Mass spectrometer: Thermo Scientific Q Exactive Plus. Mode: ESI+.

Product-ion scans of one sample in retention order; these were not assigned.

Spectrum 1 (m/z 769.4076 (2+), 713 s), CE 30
[110.0362] 44, [117.0910] 13, [124.0807] 11, [131.0703] 9, [133.0859] 100, [149.0234] 29, [177.1121] 43, [184.0443] 21, [193.0496] 61, [199.1251] 9, [206.0575] 63, [206.5593] 13, [221.1385] 20, [237.0759] 28, [281.1021] 12, [385.0918] 46, [386.0948] 9, [429.1182] 59, [430.1215] 13, [473.1442] 21, [760.8959] 8, [769.4092] 19

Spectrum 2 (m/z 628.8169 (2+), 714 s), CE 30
[87.0442] 32, [88.0232] 9, [89.0598] 100, [102.0675] 19, [110.0362] 36, [117.0910] 8, [124.0806] 15, [133.0858] 78, [146.0937] 10, [149.0234] 18, [155.0990] 7, [162.0312] 10, [177.1121] 35, [184.0442] 29, [193.0495] 30, [199.1252] 9, [206.0575] 94, [206.5592] 21, [221.1385] 15, [237.0758] 12, [385.0916] 15, [429.1184] 11

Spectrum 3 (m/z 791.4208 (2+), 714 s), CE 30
[110.0362] 44, [117.0910] 15, [124.0806] 10, [131.0703] 11, [133.0859] 100, [149.0235] 34, [177.1122] 44, [184.0443] 27, [193.0496] 56, [199.1253] 9, [206.0576] 74, [206.5592] 14, [221.1386] 16, [237.0760] 28, [281.1022] 11, [385.0919] 44, [429.1182] 47, [430.1220] 9, [473.1445] 20, [517.1706] 8, [782.9078] 9, [791.4241] 16

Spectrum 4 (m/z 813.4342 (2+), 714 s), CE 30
[117.0909] 14, [124.0807] 12, [131.0702] 11, [133.0858] 100, [149.0233] 35, [162.0311] 9, [177.1120] 42, [184.0442] 33, [193.0495] 64, [206.0574] 82, [206.5591] 20, [221.1383] 19, [237.0757] 29, [281.1021] 12, [341.0656] 11, [385.0917] 52, [386.0948] 13, [429.1180] 61, [430.1213] 16, [473.1440] 23, [517.1701] 10, [813.4431] 19

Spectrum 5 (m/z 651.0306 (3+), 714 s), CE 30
[146.0936] 6, [149.0234] 24, [162.0311] 11, [177.1121] 36, [184.0442] 30, [184.5459] 8, [193.0495] 49, [194.0530] 5, [199.1251] 11, [206.0574] 100, [206.5591] 25, [221.1385] 16, [237.0758] 23, [243.1515] 6, [281.1021] 10, [325.1287] 7, [385.0917] 29, [386.0950] 6, [429.1182] 29, [430.1212] 6, [473.1445] 13, [517.1710] 6

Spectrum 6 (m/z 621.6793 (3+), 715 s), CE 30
[131.0703] 5, [133.0859] 49, [146.0938] 5, [149.0235] 16, [155.0992] 5, [162.0312] 11, [177.1122] 26, [184.0444] 30, [184.5462] 7, [193.0496] 33, [199.1254] 8, [206.0576] 100, [206.5593] 24, [207.0621] 5, [221.1387] 13, [237.0759] 14, [281.1023] 6, [325.1286] 4, [385.0920] 21, [386.0951] 5, [429.1185] 15, [473.1449] 9

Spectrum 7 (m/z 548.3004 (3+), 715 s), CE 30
[124.0806] 3, [133.0859] 33, [149.0235] 8, [155.0991] 3, [162.0312] 10, [177.1122] 15, [184.0443] 29, [184.5460] 7, [193.0496] 13, [199.1254] 4, [206.0576] 100, [206.5592] 23, [207.0605] 5, [221.1386] 7, [237.0759] 5, [281.1025] 3, [325.1281] 3, [369.1556] 3, [385.0920] 14, [429.1185] 8, [473.1445] 8, [517.1714] 4

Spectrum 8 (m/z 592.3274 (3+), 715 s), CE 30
[124.0807] 5, [133.0859] 43, [149.0234] 13, [155.0992] 4, [162.0312] 11, [177.1122] 20, [184.0443] 30, [184.5461] 7, [193.0496] 21, [199.1254] 5, [206.0576] 100, [206.5592] 27, [207.0608] 5, [221.1386] 9, [237.0761] 7, [281.1023] 5, [325.1284] 4, [385.0919] 16, [386.0950] 4, [429.1181] 11, [473.1445] 9, [517.1705] 4

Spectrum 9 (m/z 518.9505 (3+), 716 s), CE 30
[110.0362] 9, [133.0860] 31, [149.0234] 7, [162.0314] 9, [177.1122] 13, [184.0443] 27, [184.5459] 5, [193.0495] 16, [206.0576] 100, [206.5593] 21, [207.0607] 3, [221.1390] 5, [237.0757] 4, [325.1285] 5, [369.1550] 5, [385.0919] 14, [386.0959] 6, [391.1678] 4, [413.1801] 4, [429.1191] 7, [473.1451] 8, [517.1699] 4

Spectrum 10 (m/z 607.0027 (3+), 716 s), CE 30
[131.0702] 4, [133.0859] 44, [149.0235] 13, [162.0313] 10, [177.1122] 23, [184.0444] 31, [184.5460] 6, [193.0497] 24, [199.1254] 6, [206.0576] 100, [206.5593] 25, [207.0605] 4, [221.1386] 10, [237.0761] 9, [272.0967] 4, [281.1023] 6, [325.1286] 5, [385.0919] 19, [386.0954] 4, [429.1183] 11, [473.1446] 9, [517.1709] 4

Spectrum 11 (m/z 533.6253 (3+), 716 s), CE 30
[124.0806] 4, [133.0859] 36, [149.0235] 8, [155.0993] 3, [162.0312] 9, [177.1123] 16, [184.0444] 27, [184.5461] 7, [193.0496] 12, [199.1255] 3, [206.0576] 100, [206.5592] 23, [207.0615] 5, [221.1388] 7, [237.0760] 4, [325.1291] 4, [347.1418] 3, [385.0921] 15, [386.0936] 3, [429.1186] 9, [473.1454] 7, [517.1699] 3

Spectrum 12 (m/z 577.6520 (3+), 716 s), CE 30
[124.0808] 5, [133.0860] 42, [149.0236] 12, [162.0312] 10, [177.1122] 19, [184.0444] 29, [184.5461] 7, [193.0497] 19, [199.1254] 4, [206.0577] 100, [206.5594] 26, [207.0624] 5, [221.1386] 8, [237.0761] 6, [272.0964] 3, [281.1023] 5, [325.1288] 4, [385.0920] 17, [386.0954] 4, [429.1186] 9, [473.1453] 8, [517.1700] 4

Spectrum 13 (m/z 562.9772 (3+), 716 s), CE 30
[124.0806] 4, [131.0703] 3, [133.0859] 39, [149.0236] 12, [162.0312] 10, [177.1123] 18, [184.0444] 31, [184.5460] 7, [193.0497] 16, [199.1252] 5, [206.0576] 100, [206.5594] 25, [207.0606] 4, [221.1387] 7, [237.0763] 5, [281.1020] 4, [325.1290] 3, [385.0920] 17, [386.0955] 4, [429.1180] 9, [473.1442] 9, [517.1713] 4

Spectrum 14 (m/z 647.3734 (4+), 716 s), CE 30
[184.0444] 28, [184.5462] 5, [190.1198] 3, [193.0497] 27, [194.0529] 3, [199.1255] 11, [206.0577] 100, [206.5594] 21, [207.0621] 5, [221.1387] 17, [237.0761] 14, [243.1516] 6, [265.1653] 5, [281.1024] 10, [283.1751] 4, [325.1291] 7, [369.1542] 4, [385.0921] 18, [386.0949] 4, [429.1184] 12, [473.1453] 10, [517.1704] 4

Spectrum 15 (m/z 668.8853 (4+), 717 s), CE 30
[184.0443] 28, [184.5462] 6, [190.1200] 4, [193.0497] 34, [199.1254] 10, [206.0577] 100, [206.5593] 23, [207.0616] 6, [221.1387] 16, [237.0760] 19, [243.1518] 6, [265.1650] 4, [281.1023] 11, [283.1755] 4, [325.1287] 8, [369.1548] 5, [385.0921] 21, [386.0952] 4, [429.1185] 14, [430.1220] 4, [473.1445] 11, [517.1719] 4

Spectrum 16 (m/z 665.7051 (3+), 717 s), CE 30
[146.0939] 6, [149.0235] 18, [155.0992] 5, [162.0313] 12, [177.1122] 30, [184.0444] 32, [184.5461] 7, [193.0497] 35, [199.1255] 8, [206.0577] 100, [206.5593] 27, [207.0634] 6, [221.1388] 14, [237.0762] 17, [281.1025] 10, [325.1291] 6, [369.1550] 5, [385.0922] 21, [386.0955] 5, [429.1186] 16, [473.1453] 10, [517.1710] 5

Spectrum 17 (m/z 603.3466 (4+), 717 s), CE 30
[168.1071] 5, [175.0965] 4, [176.0756] 4, [177.1123] 28, [184.0443] 29, [184.5463] 5, [193.0497] 23, [199.1251] 7, [206.0577] 100, [206.5592] 21, [207.0616] 6, [221.1387] 14, [237.0761] 9, [281.1022] 9, [283.1747] 4, [301.1548] 7, [325.1281] 6, [369.1546] 5, [385.0921] 16, [386.0954] 5, [429.1183] 9, [473.1448] 7

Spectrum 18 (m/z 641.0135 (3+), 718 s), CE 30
[133.0858] 55, [146.0936] 7, [149.0233] 17, [155.0989] 5, [162.0311] 13, [168.1068] 5, [177.1121] 31, [184.0441] 32, [184.5459] 8, [193.0495] 29, [199.1253] 7, [206.0575] 100, [206.5592] 21, [207.0623] 7, [221.1384] 14, [237.0756] 15, [243.1516] 5, [281.1019] 9, [325.1285] 7, [385.0915] 17, [429.1184] 10, [473.1437] 8

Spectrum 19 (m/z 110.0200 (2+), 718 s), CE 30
[52.0726] 83, [70.0376] 100, [122.9730] 93, [133.5715] 85, [160.7164] 79

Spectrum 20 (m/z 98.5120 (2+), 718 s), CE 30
[56.9429] 11, [57.0341] 9, [57.9354] 46, [67.9833] 7, [70.0658] 10, [72.9376] 46, [73.8686] 9, [79.0545] 19, [81.0702] 100, [87.0040] 67, [88.0043] 14, [90.9477] 18, [96.0091] 12, [98.5116] 11, [113.9636] 39, [116.9714] 11, [131.9739] 26, [133.9003] 8, [146.1987] 9, [179.2796] 8

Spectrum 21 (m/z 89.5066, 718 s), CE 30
[55.9350] 7, [72.9376] 26, [74.9981] 3, [77.9991] 8, [84.0032] 2, [87.0042] 100, [88.0044] 4

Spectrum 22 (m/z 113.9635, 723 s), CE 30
[53.7883] 22, [68.3967] 100, [97.4212] 34, [97.4268] 41, [101.2828] 19, [105.1012] 17

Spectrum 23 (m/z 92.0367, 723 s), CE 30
[52.0188] 92, [52.0499] 11, [59.9308] 30, [89.0020] 100, [90.0006] 26

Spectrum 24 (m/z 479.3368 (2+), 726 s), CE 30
[68.6308] 19, [73.0289] 14, [81.0702] 12, [87.0443] 31, [89.0597] 100, [95.0855] 10, [99.0803] 11, [101.0599] 14, [110.0359] 22, [117.0910] 55, [133.0857] 60, [149.0965] 10, [175.1328] 15, [177.1118] 17, [184.0444] 18, [206.0576] 42, [206.5594] 11, [459.2775] 10, [479.3369] 21, [650.4282] 12, [708.4768] 11, [767.5193] 10

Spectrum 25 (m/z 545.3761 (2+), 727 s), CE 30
[80.0547] 10, [87.0442] 28, [89.0598] 100, [101.0599] 18, [110.0363] 31, [117.0910] 34, [131.0701] 9, [133.0859] 63, [149.0236] 17, [162.0312] 10, [162.1126] 9, [175.1329] 10, [177.1123] 24, [184.0444] 27, [193.0497] 34, [206.0578] 60, [206.5593] 12, [237.0759] 11, [281.1017] 9, [302.0797] 10, [325.1290] 8, [840.5560] 8

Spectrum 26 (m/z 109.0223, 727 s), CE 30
[52.5610] 28, [54.8433] 25, [56.4434] 24, [68.7296] 100, [78.8618] 25, [97.4244] 43

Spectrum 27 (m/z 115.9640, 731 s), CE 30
[87.1556] 100, [102.6735] 98

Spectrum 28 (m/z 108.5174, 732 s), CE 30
[51.7330] 17, [63.9610] 13, [67.9970] 100, [75.0071] 12, [89.7920] 14, [95.2021] 13, [97.2207] 12, [97.4250] 51

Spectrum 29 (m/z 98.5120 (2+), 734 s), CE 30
[55.0548] 14, [55.9351] 10, [56.9428] 40, [57.9354] 88, [70.0656] 9, [72.3507] 7, [72.9376] 97, [79.0546] 26, [81.0702] 77, [87.0042] 100, [88.0044] 26, [90.9476] 48, [96.0094] 20, [97.0097] 16, [98.5119] 16, [104.8834] 7, [108.9585] 16, [113.9637] 76, [115.9639] 12, [116.9721] 23, [131.9742] 54, [154.9900] 9

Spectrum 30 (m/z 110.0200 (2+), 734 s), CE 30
[52.7308] 79, [60.4156] 90, [65.4659] 66, [70.2956] 73, [70.2991] 100, [73.1279] 75, [208.5741] 75

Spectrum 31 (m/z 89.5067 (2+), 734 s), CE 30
[55.9350] 5, [72.9376] 27, [75.4964] 4, [77.9990] 6, [84.5016] 2, [86.5056] 2, [87.0041] 86, [87.5056] 4, [88.0042] 3, [89.5068] 2, [96.0093] 16, [97.0097] 2, [98.5120] 23, [108.9583] 13, [110.0201] 3, [113.9637] 100, [114.9647] 2, [115.9640] 5, [116.9717] 3, [131.9742] 62, [133.9744] 2, [154.9902] 15

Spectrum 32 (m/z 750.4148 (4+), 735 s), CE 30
[206.0576] 76, [206.5592] 19, [221.1386] 19, [237.0760] 43, [243.1520] 8, [280.0654] 11, [281.1023] 15, [302.0789] 100, [302.5805] 38, [303.0819] 8, [325.1288] 10, [385.0921] 35, [386.0952] 7, [429.1186] 22, [473.1450] 9, [577.1346] 20, [621.1608] 18, [665.1888] 8, [745.9089] 9, [746.1613] 9, [750.4129] 11, [994.2078] 7

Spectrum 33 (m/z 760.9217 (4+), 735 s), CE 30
[221.1386] 20, [237.0759] 42, [238.0797] 7, [243.1516] 8, [280.0657] 11, [281.1023] 21, [302.0789] 100, [302.5807] 36, [303.0820] 8, [325.1285] 12, [385.0921] 38, [386.0967] 7, [398.1003] 8, [429.1192] 22, [473.1451] 11, [577.1352] 18, [621.1615] 19, [665.1897] 8, [756.6647] 7, [756.9199] 8, [757.1705] 9, [760.9274] 10

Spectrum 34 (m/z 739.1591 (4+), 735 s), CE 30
[206.0576] 74, [206.5594] 19, [221.1388] 21, [237.0760] 43, [243.1519] 8, [280.0659] 10, [281.1022] 17, [302.0789] 100, [302.5807] 38, [303.0814] 9, [325.1289] 11, [385.0922] 35, [386.0954] 8, [398.1008] 7, [429.1183] 22, [473.1458] 11, [577.1345] 15, [621.1600] 16, [665.1887] 7, [734.9042] 12, [735.1514] 7, [739.1612] 11

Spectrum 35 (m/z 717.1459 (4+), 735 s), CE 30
[199.1253] 10, [206.0576] 72, [206.5592] 17, [221.1387] 17, [237.0759] 36, [280.0655] 10, [281.1020] 16, [302.0788] 100, [302.5805] 31, [303.0818] 7, [325.1284] 9, [385.0918] 30, [386.0953] 6, [398.0996] 7, [429.1183] 19, [473.1453] 9, [577.1343] 14, [621.1618] 13, [665.1883] 7, [712.8914] 8, [950.1847] 8, [950.5147] 7

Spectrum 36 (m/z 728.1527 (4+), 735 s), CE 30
[206.0577] 83, [206.5594] 17, [207.0635] 6, [221.1387] 22, [237.0762] 40, [238.0794] 6, [265.1650] 6, [280.0658] 10, [281.1021] 18, [302.0789] 100, [302.5805] 40, [303.0814] 7, [325.1284] 9, [385.0921] 33, [386.0957] 7, [398.1008] 8, [429.1183] 20, [473.1444] 9, [577.1343] 15, [621.1591] 13, [665.1838] 7, [964.8627] 8

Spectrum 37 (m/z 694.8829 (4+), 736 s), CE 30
[193.0496] 73, [194.0528] 8, [199.1253] 9, [206.0575] 64, [206.5592] 18, [221.1385] 19, [237.0759] 28, [280.0654] 10, [281.1014] 12, [302.0787] 100, [302.5805] 34, [303.0816] 7, [325.1285] 7, [385.0917] 28, [386.0954] 7, [398.1000] 7, [429.1181] 16, [473.1455] 8, [577.1345] 14, [621.1597] 10, [920.8352] 7, [921.1698] 7

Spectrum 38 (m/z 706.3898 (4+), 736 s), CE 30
[194.0529] 9, [199.1254] 14, [206.0576] 91, [206.5592] 23, [207.0627] 7, [221.1385] 23, [229.6520] 7, [237.0759] 38, [243.1515] 8, [280.0660] 10, [281.1018] 17, [302.0787] 100, [302.5805] 38, [303.0815] 9, [325.1287] 10, [385.0919] 31, [398.1004] 10, [429.1184] 18, [473.1460] 9, [577.1334] 13, [621.1600] 11, [935.5090] 7

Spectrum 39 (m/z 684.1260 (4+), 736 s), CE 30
[193.0496] 61, [194.0531] 7, [199.1254] 9, [206.0576] 63, [206.5592] 16, [221.1386] 21, [237.0760] 26, [243.1515] 7, [280.0655] 10, [281.1019] 12, [302.0788] 100, [302.5805] 35, [303.0818] 7, [325.1281] 8, [369.1559] 6, [385.0919] 24, [398.1008] 6, [399.1056] 6, [429.1188] 14, [577.1351] 11, [621.1608] 9, [906.1556] 8

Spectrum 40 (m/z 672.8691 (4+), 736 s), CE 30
[193.0496] 55, [194.0532] 5, [199.1253] 10, [206.0575] 61, [206.5593] 14, [221.1385] 18, [229.6520] 6, [237.0759] 24, [243.1512] 6, [280.0656] 10, [281.1016] 12, [302.0787] 100, [302.5803] 34, [303.0816] 9, [325.1289] 7, [385.0920] 22, [398.1000] 8, [429.1177] 13, [473.1431] 6, [577.1346] 11, [621.1600] 8, [891.4869] 6

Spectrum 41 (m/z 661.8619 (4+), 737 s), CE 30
[184.0442] 17, [193.0496] 45, [199.1251] 9, [206.0576] 60, [206.5591] 15, [221.1386] 19, [237.0758] 19, [243.1512] 5, [280.0649] 10, [281.1022] 11, [302.0787] 100, [302.5804] 31, [303.0817] 7, [325.1287] 7, [369.1560] 5, [385.0913] 17, [398.0991] 7, [429.1191] 9, [473.1457] 5, [577.1336] 9, [621.1600] 4, [665.1874] 6

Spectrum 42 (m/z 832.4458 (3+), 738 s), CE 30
[177.1121] 43, [184.0442] 23, [193.0495] 100, [194.0525] 11, [199.1251] 12, [206.0574] 62, [206.5594] 18, [221.1384] 18, [237.0758] 49, [280.0657] 9, [281.1017] 17, [302.0787] 71, [302.5800] 27, [385.0919] 35, [398.0985] 11, [429.1180] 24, [577.1336] 23, [621.1605] 29, [622.1625] 12, [665.1870] 11, [826.7721] 9, [832.4462] 24

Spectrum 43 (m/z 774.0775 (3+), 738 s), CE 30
[177.1121] 38, [184.0442] 22, [193.0495] 100, [194.0529] 10, [199.1253] 10, [206.0575] 67, [206.5592] 19, [221.1386] 19, [237.0758] 45, [280.0650] 10, [281.1021] 15, [302.0787] 99, [302.5804] 33, [325.1285] 9, [385.0918] 32, [429.1180] 23, [577.1337] 26, [621.1605] 28, [622.1629] 8, [665.1858] 10, [762.7354] 8, [774.0780] 13

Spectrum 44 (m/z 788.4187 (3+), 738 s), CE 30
[177.1121] 43, [184.0441] 23, [193.0495] 96, [194.0534] 11, [199.1252] 11, [206.0576] 67, [206.5591] 17, [221.1385] 22, [237.0759] 49, [281.1019] 17, [302.0787] 100, [302.5804] 35, [303.0821] 10, [325.1288] 10, [385.0919] 34, [429.1185] 22, [577.1350] 25, [621.1606] 32, [622.1627] 11, [665.1870] 11, [777.0753] 11, [788.4261] 15

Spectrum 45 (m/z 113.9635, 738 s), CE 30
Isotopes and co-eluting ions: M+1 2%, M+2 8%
[66.7552] 75, [70.2199] 100, [71.3715] 54, [76.1824] 62

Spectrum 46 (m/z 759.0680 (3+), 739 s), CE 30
[177.1121] 34, [184.0442] 21, [193.0495] 87, [194.0528] 9, [199.1254] 9, [206.0576] 58, [206.5591] 15, [221.1385] 16, [237.0758] 37, [280.0654] 11, [281.1017] 13, [302.0787] 100, [302.5805] 30, [385.0919] 28, [398.0999] 9, [429.1181] 16, [473.1447] 8, [577.1340] 19, [621.1604] 19, [665.1870] 10, [747.7254] 9, [759.0745] 8

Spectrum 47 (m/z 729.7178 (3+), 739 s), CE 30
[162.0313] 7, [177.1121] 32, [184.0442] 22, [193.0495] 83, [194.0529] 9, [199.1252] 7, [206.0575] 60, [206.5592] 15, [221.1384] 14, [237.0759] 33, [280.0655] 11, [281.1019] 11, [302.0787] 100, [302.5804] 39, [303.0820] 9, [325.1283] 7, [385.0918] 28, [386.0962] 7, [429.1181] 17, [577.1337] 18, [621.1602] 17, [665.1855] 8

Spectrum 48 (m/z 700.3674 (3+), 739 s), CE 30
[149.0234] 50, [162.0310] 8, [177.1121] 28, [184.0443] 24, [193.0495] 88, [194.0528] 9, [199.1252] 7, [206.0575] 60, [206.5592] 12, [221.1386] 12, [237.0759] 61, [280.0656] 12, [281.1020] 11, [302.0786] 100, [302.5803] 36, [385.0919] 30, [429.1181] 25, [473.1443] 12, [577.1344] 17, [621.1608] 17, [624.6739] 7, [665.1864] 20

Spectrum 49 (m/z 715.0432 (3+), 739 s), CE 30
[149.0234] 40, [177.1121] 28, [184.0443] 20, [193.0495] 71, [194.0528] 8, [199.1251] 7, [206.0575] 51, [206.5592] 15, [221.1385] 12, [237.0758] 28, [280.0655] 10, [281.1018] 11, [302.0786] 100, [302.5804] 34, [303.0818] 8, [325.1287] 8, [385.0916] 25, [398.0999] 8, [429.1180] 14, [577.1341] 14, [621.1609] 13, [665.1868] 7

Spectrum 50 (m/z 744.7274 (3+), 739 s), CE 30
[177.1121] 36, [184.0441] 26, [193.0495] 87, [194.0530] 9, [199.1252] 9, [206.0575] 69, [206.5591] 15, [221.1385] 17, [237.0759] 47, [280.0652] 9, [281.1018] 19, [302.0787] 100, [302.5803] 34, [325.1278] 10, [385.0917] 31, [398.0998] 12, [429.1185] 19, [473.1452] 11, [577.1336] 17, [621.1611] 16, [665.1846] 10, [709.2130] 9

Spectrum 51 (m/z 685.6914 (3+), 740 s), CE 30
[149.0233] 33, [162.0312] 7, [177.1121] 26, [184.0441] 18, [193.0494] 59, [194.0530] 6, [206.0575] 51, [206.5590] 12, [221.1385] 12, [237.0758] 22, [280.0652] 11, [281.1020] 10, [302.0786] 100, [302.5803] 36, [303.0816] 7, [325.1287] 6, [385.0917] 21, [398.1003] 6, [429.1178] 12, [577.1334] 12, [621.1603] 10, [665.1880] 6

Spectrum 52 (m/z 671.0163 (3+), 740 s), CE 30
[149.0234] 31, [162.0312] 6, [177.1122] 23, [184.0443] 17, [193.0496] 54, [194.0530] 5, [206.0576] 49, [206.5593] 12, [221.1386] 10, [237.0759] 20, [280.0656] 11, [281.1019] 9, [302.0788] 100, [302.5805] 35, [303.0820] 8, [325.1284] 6, [385.0918] 19, [398.1003] 6, [429.1184] 11, [577.1346] 12, [621.1595] 6, [665.1859] 5

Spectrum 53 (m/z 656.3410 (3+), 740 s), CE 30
[149.0234] 25, [177.1122] 20, [184.0442] 17, [184.5456] 4, [193.0496] 50, [194.0526] 5, [199.1255] 5, [206.0576] 47, [206.5592] 12, [221.1386] 9, [237.0759] 19, [280.0654] 11, [281.1019] 9, [302.0788] 100, [302.5804] 32, [303.0819] 6, [325.1288] 5, [385.0919] 16, [429.1180] 10, [473.1440] 5, [577.1346] 10, [621.1595] 8

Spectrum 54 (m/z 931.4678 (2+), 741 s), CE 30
[133.0858] 86, [149.0234] 88, [177.1121] 45, [184.0443] 15, [193.0495] 100, [206.0576] 37, [221.1386] 17, [237.0760] 44, [281.1021] 14, [302.0787] 79, [302.5805] 26, [385.0916] 30, [429.1173] 18, [577.1346] 34, [621.1597] 54, [622.1635] 18, [665.1877] 21, [709.2128] 15, [914.4495] 17, [922.9561] 24, [923.4579] 21, [931.4666] 71

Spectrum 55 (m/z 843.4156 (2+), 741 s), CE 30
[133.0859] 86, [149.0234] 83, [177.1122] 34, [184.0442] 16, [193.0496] 100, [206.0577] 37, [206.5591] 11, [221.1387] 14, [237.0759] 43, [281.1021] 14, [302.0787] 67, [302.5804] 20, [385.0917] 29, [429.1182] 18, [577.1342] 33, [621.1603] 51, [622.1645] 16, [665.1873] 17, [825.8956] 13, [826.3995] 10, [834.9037] 10, [843.4156] 28

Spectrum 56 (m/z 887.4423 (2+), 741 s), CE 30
[133.0859] 93, [149.0235] 86, [177.1122] 39, [184.0444] 14, [193.0496] 100, [206.0576] 41, [221.1387] 16, [237.0760] 39, [281.1017] 16, [302.0787] 86, [302.5806] 26, [385.0921] 31, [429.1179] 18, [577.1344] 38, [621.1608] 54, [622.1641] 16, [665.1872] 22, [869.9236] 13, [870.4220] 13, [878.9280] 19, [879.4292] 15, [887.4420] 50

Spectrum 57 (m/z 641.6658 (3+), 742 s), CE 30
[133.0859] 55, [149.0235] 31, [162.0312] 6, [177.1122] 28, [184.0442] 21, [193.0497] 51, [199.1253] 8, [206.0577] 61, [206.5595] 16, [221.1385] 12, [237.0761] 17, [280.0655] 12, [281.1023] 13, [302.0789] 100, [302.5809] 33, [303.0818] 7, [325.1285] 7, [385.0923] 17, [398.0998] 7, [398.6006] 6, [429.1186] 10, [577.1342] 11

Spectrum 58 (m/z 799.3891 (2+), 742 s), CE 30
[110.0363] 32, [133.0859] 76, [149.0235] 74, [177.1122] 31, [184.0443] 21, [193.0496] 100, [206.0576] 47, [221.1387] 13, [237.0759] 39, [280.0653] 10, [281.1021] 12, [302.0788] 84, [302.5804] 24, [385.0918] 28, [429.1187] 18, [577.1342] 27, [621.1605] 41, [622.1639] 13, [665.1871] 14, [781.8737] 10, [782.3725] 9, [799.3896] 14

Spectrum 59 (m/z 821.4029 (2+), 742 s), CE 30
[117.0910] 10, [133.0859] 75, [149.0234] 71, [177.1122] 34, [184.0444] 19, [193.0496] 91, [194.0532] 9, [206.0576] 49, [206.5592] 12, [221.1385] 11, [237.0759] 33, [280.0652] 10, [281.1022] 14, [302.0787] 100, [302.5805] 32, [385.0919] 28, [429.1180] 14, [577.1346] 24, [621.1605] 26, [665.1880] 12, [812.8907] 9, [821.4017] 16

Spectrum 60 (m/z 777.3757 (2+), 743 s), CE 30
[110.0362] 31, [133.0859] 83, [149.0235] 73, [177.1122] 34, [184.0443] 21, [193.0495] 96, [206.0575] 54, [206.5592] 11, [221.1387] 14, [237.0759] 39, [280.0654] 11, [281.1021] 13, [302.0787] 100, [302.5805] 27, [385.0920] 30, [429.1177] 17, [577.1342] 29, [621.1602] 41, [665.1865] 15, [759.8596] 16, [768.8643] 15, [777.3770] 16
